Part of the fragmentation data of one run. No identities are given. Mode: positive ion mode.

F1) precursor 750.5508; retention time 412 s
184.0731:56 361.2740:4 369.3506:2 390.2767:3 609.5233:2 734.5685:100 750.5418:18

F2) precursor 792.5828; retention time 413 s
184.0726:41 369.3506:2 734.5673:8 760.5828:10 768.5878:90 792.5886:100

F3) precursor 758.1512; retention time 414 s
184.0734:100 185.0759:3 369.3513:2 370.3545:3 745.5937:51 755.6016:4 756.1392:3

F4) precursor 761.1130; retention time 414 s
86.0974:3 124.9998:6 184.0732:100 184.9603:2 185.0756:14 758.1482:3 758.5677:7 759.1467:4

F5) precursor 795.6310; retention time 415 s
184.0735:100 185.0766:8 783.5714:5 783.6348:4

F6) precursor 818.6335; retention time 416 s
184.0730:23 760.5849:100 794.6069:3 795.6064:17 798.5330:2 798.5997:50 818.6260:32

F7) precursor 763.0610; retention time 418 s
124.9995:3 184.0733:100 185.0762:25 186.0773:11 744.5888:27 760.1492:2

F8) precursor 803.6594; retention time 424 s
184.0728:29 369.3516:3 770.6026:100 785.5895:2 803.6613:39

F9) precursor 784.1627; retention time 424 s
184.0732:83 185.0752:3 369.3521:3 760.5856:4 771.6110:100 782.5676:6

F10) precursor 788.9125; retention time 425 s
124.9996:3 184.0732:100 185.0760:32 186.0776:14 786.0802:8 786.5975:7

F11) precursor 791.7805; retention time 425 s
184.0734:50 185.0762:17 186.0774:7 788.6052:100

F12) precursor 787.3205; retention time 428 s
86.0976:3 124.9999:6 184.0729:100 184.8503:2 184.8638:2 184.9603:5 185.0752:26 524.3690:2 525.3727:2 785.0814:16

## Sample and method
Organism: Homo sapiens
Material: plasma
Data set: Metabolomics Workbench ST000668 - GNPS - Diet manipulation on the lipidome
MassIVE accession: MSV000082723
